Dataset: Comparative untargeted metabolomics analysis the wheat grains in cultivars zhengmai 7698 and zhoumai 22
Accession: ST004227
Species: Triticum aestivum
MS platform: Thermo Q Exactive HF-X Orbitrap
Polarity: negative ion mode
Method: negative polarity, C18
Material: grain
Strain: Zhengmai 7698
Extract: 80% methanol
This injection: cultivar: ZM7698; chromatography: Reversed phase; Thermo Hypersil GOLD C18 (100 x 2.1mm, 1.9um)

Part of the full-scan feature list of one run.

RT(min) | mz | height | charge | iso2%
0.97 | 146.938 | 2.9e6 | 1 | -
1.02 | 144.991 | 1.1e6 | - | -
1.09 | 170.870 | 3.6e6 | - | -
1.09 | 219.845 | 1.3e6 | - | -
1.09 | 265.851 | 1.1e6 | - | -
1.10 | 126.880 | 3.1e6 | - | -
1.10 | 172.867 | 2.4e6 | - | -
1.10 | 165.837 | 2.2e6 | - | -
1.10 | 128.877 | 1.9e6 | - | -
1.10 | 294.954 | 1.8e6 | - | -
1.10 | 215.868 | 1.4e6 | - | -
1.10 | 170.833 | 1.4e6 | - | -
1.10 | 255.822 | 1.2e6 | - | -
1.10 | 257.819 | 1.1e6 | - | -
1.11 | 114.987 | 3.9e6 | - | -
1.11 | 158.969 | 2.0e6 | - | -
1.11 | 294.880 | 1.1e6 | - | -
1.11 | 275.906 | 2.4e6 | 1 | 15
1.11 | 228.963 | 1.7e6 | - | -
1.11 | 408.934 | 1.5e6 | 1 | 28
1.11 | 203.004 | 1.3e6 | - | -
1.11 | 156.999 | 1.2e6 | - | -
1.11 | 164.934 | 1.1e6 | - | -
1.12 | 158.984 | 2.4e6 | - | -
1.12 | 158.970 | 2.0e6 | - | -
1.12 | 120.954 | 1.5e6 | - | -
1.12 | 426.932 | 1.5e6 | 1 | 54
1.12 | 158.940 | 1.4e6 | - | -
1.12 | 158.995 | 1.2e6 | - | -
1.13 | 376.911 | 2.3e6 | 1 | 67
1.13 | 194.924 | 1.5e6 | - | -
1.13 | 360.941 | 1.4e6 | - | -
1.13 | 289.949 | 1.3e6 | 1 | 31
1.13 | 270.980 | 1.2e6 | 1 | 40
1.13 | 389.887 | 1.2e6 | 1 | -
1.14 | 114.987 | 7.1e6 | 1 | 15
1.14 | 420.890 | 6.7e6 | - | -
1.14 | 322.941 | 6.6e6 | 1 | 30
1.14 | 422.887 | 6.5e6 | - | -
1.14 | 502.918 | 5.9e6 | 1 | 24
1.14 | 501.921 | 5.8e6 | - | -
1.14 | 454.927 | 3.4e6 | 1 | 45
1.14 | 474.922 | 2.7e6 | 1 | 32
1.14 | 473.926 | 2.1e6 | - | -
1.14 | 278.915 | 1.5e6 | - | -
1.14 | 357.890 | 1.4e6 | - | -
1.14 | 588.904 | 1.3e6 | 1 | 40
1.14 | 509.871 | 1.3e6 | - | -
1.14 | 462.866 | 1.2e6 | - | -
1.14 | 411.859 | 1.2e6 | - | -
1.14 | 586.906 | 1.1e6 | - | -
1.14 | 506.874 | 1.0e6 | - | -
1.15 | 244.964 | 8.1e6 | 1 | 61
1.15 | 308.906 | 7.5e6 | - | -
1.15 | 340.946 | 6.9e6 | 1 | 29
1.15 | 516.897 | 5.0e6 | 1 | 44
1.15 | 309.904 | 4.4e6 | - | -
1.15 | 131.983 | 4.3e6 | 1 | -
1.15 | 276.954 | 3.9e6 | - | -
1.15 | 472.925 | 3.8e6 | - | -
1.15 | 423.885 | 3.6e6 | 1 | -
1.15 | 418.890 | 2.7e6 | 1 | -
1.15 | 437.865 | 2.4e6 | 1 | -
1.15 | 536.868 | 2.2e6 | - | -
1.15 | 535.869 | 2.2e6 | - | -
1.15 | 534.870 | 2.2e6 | - | -
1.15 | 507.874 | 1.9e6 | - | -
1.15 | 461.867 | 1.8e6 | - | -
1.15 | 263.918 | 1.7e6 | - | -
1.15 | 436.867 | 1.5e6 | - | -
1.15 | 358.945 | 1.5e6 | - | -
1.15 | 540.914 | 1.4e6 | 1 | 84
1.15 | 537.867 | 1.3e6 | 1 | -
1.15 | 310.901 | 1.2e6 | - | -
1.15 | 456.836 | 1.1e6 | - | -
1.15 | 146.922 | 1.1e6 | - | -
1.15 | 341.857 | 1.0e6 | - | -
1.16 | 304.908 | 5.4e6 | 1 | -
1.16 | 297.878 | 4.9e6 | - | -
1.16 | 192.928 | 3.9e6 | - | -
1.16 | 279.912 | 2.3e6 | - | -
1.16 | 323.885 | 2.1e6 | - | -
1.16 | 294.946 | 1.8e6 | - | -
1.16 | 266.925 | 1.2e6 | - | -
1.16 | 375.895 | 1.2e6 | - | -
1.16 | 303.912 | 1.1e6 | - | -
1.16 | 322.887 | 1.0e6 | - | -
1.16 | 248.957 | 1.0e6 | - | -
1.17 | 149.936 | 3.1e6 | - | -
1.17 | 470.904 | 2.3e6 | 1 | 39
1.17 | 299.875 | 2.1e6 | - | -
1.17 | 278.908 | 1.2e6 | - | -
1.18 | 178.977 | 6.2e6 | - | -
1.18 | 356.922 | 4.0e6 | 1 | 31
1.18 | 373.059 | 2.0e6 | - | -
1.18 | 227.966 | 1.6e6 | - | -
1.18 | 486.879 | 1.4e6 | - | -
1.18 | 538.889 | 1.3e6 | - | -
1.19 | 310.928 | 6.1e6 | - | -
1.19 | 524.844 | 4.6e6 | 1 | 44
1.19 | 259.079 | 4.0e6 | 1 | -
1.19 | 206.972 | 3.9e6 | - | -
1.19 | 424.908 | 3.8e6 | - | -
1.19 | 258.917 | 2.6e6 | - | -
1.19 | 508.872 | 2.3e6 | - | -
1.19 | 443.881 | 1.5e6 | - | -
1.19 | 638.826 | 1.4e6 | 1 | -
1.19 | 372.898 | 1.3e6 | - | -
1.19 | 399.046 | 1.1e6 | - | -
1.20 | 394.889 | 8.2e6 | 1 | -
1.20 | 494.825 | 6.8e6 | - | -
1.20 | 361.850 | 3.6e6 | - | -
1.20 | 496.823 | 2.7e6 | - | -
1.20 | 426.840 | 2.6e6 | - | -
1.20 | 478.851 | 2.6e6 | - | -
1.20 | 342.879 | 2.2e6 | - | -
1.20 | 444.813 | 1.8e6 | - | -
1.20 | 360.852 | 1.5e6 | - | -
1.20 | 414.859 | 1.3e6 | - | -
1.20 | 222.037 | 1.1e6 | - | -
1.21 | 662.748 | 6.3e6 | - | -
1.21 | 578.786 | 6.1e6 | - | -
1.21 | 746.710 | 4.2e6 | - | -
1.21 | 445.811 | 3.8e6 | - | -
1.21 | 664.746 | 3.8e6 | - | -
1.21 | 830.671 | 3.3e6 | - | -
1.21 | 748.708 | 3.2e6 | - | -
1.21 | 580.784 | 3.0e6 | - | -
1.21 | 916.632 | 2.3e6 | - | -
1.21 | 348.896 | 1.6e6 | - | -
1.21 | 145.097 | 1.6e6 | - | -
1.21 | 510.802 | 1.4e6 | - | -
1.21 | 442.813 | 1.3e6 | - | -
1.21 | 594.764 | 1.2e6 | - | -
1.21 | 264.935 | 1.0e6 | - | -
1.22 | 868.639 | 7.9e6 | 1 | 73
1.22 | 954.599 | 4.3e6 | - | -
1.22 | 1036.562 | 3.5e6 | - | -
1.22 | 1038.560 | 3.3e6 | - | -
1.22 | 516.819 | 1.8e6 | - | -
1.22 | 600.781 | 1.8e6 | - | -
1.22 | 768.704 | 1.8e6 | - | -
1.22 | 684.743 | 1.7e6 | - | -
1.22 | 432.857 | 1.5e6 | - | -
1.22 | 282.906 | 1.4e6 | - | -
1.22 | 704.714 | 1.4e6 | - | -
1.22 | 852.665 | 1.3e6 | - | -
1.22 | 854.663 | 1.1e6 | - | -
1.22 | 936.625 | 1.1e6 | - | -
1.22 | 686.740 | 1.0e6 | - | -
1.23 | 1054.534 | 6.4e6 | - | -
1.23 | 1052.535 | 6.2e6 | - | -
1.23 | 804.648 | 5.7e6 | - | -
1.23 | 952.601 | 5.1e6 | - | -
1.23 | 888.610 | 4.8e6 | - | -
1.23 | 720.687 | 4.8e6 | - | -
1.23 | 636.725 | 4.6e6 | - | -
1.23 | 552.763 | 4.1e6 | - | -
1.23 | 972.571 | 3.5e6 | - | -
1.23 | 758.671 | 3.3e6 | - | -
1.23 | 468.802 | 3.1e6 | - | -
1.23 | 844.631 | 3.1e6 | - | -
1.23 | 196.946 | 3.0e6 | - | -
1.23 | 842.632 | 2.8e6 | - | -
1.23 | 384.840 | 2.4e6 | - | -
1.23 | 1120.522 | 2.1e6 | - | -
1.23 | 592.912 | 2.0e6 | - | -
1.23 | 872.638 | 1.8e6 | - | -
1.23 | 192.018 | 1.5e6 | - | -
1.23 | 238.023 | 1.4e6 | - | -
1.23 | 300.878 | 1.3e6 | - | -
1.23 | 584.944 | 1.1e6 | - | -
1.23 | 668.905 | 1.0e6 | - | -
1.24 | 257.066 | 6.2e6 | - | -
1.24 | 555.038 | 5.9e6 | - | -
1.24 | 706.661 | 5.4e6 | - | -
1.24 | 708.660 | 5.0e6 | - | -
1.24 | 639.000 | 3.6e6 | - | -
1.24 | 118.929 | 3.2e6 | - | -
1.24 | 424.989 | 2.9e6 | - | -
1.24 | 722.961 | 2.5e6 | - | -
1.24 | 508.950 | 2.5e6 | - | -
1.24 | 341.027 | 2.1e6 | - | -
1.24 | 760.835 | 1.7e6 | - | -
1.25 | 372.813 | 7.9e6 | - | -
1.25 | 288.851 | 6.3e6 | - | -
1.25 | 540.736 | 6.3e6 | - | -
1.25 | 622.700 | 6.2e6 | - | -
1.25 | 624.697 | 5.9e6 | - | -
1.25 | 456.774 | 5.7e6 | - | -
1.25 | 624.786 | 2.7e6 | - | -
1.25 | 690.688 | 2.3e6 | - | -
1.25 | 606.726 | 2.2e6 | - | -
1.25 | 708.747 | 1.8e6 | - | -
1.25 | 692.686 | 1.5e6 | - | -
1.25 | 503.162 | 1.3e6 | - | -
1.26 | 120.927 | 5.8e6 | - | -
1.26 | 463.045 | 4.9e6 | - | -
1.26 | 199.033 | 4.3e6 | - | -
1.26 | 247.037 | 4.2e6 | - | -
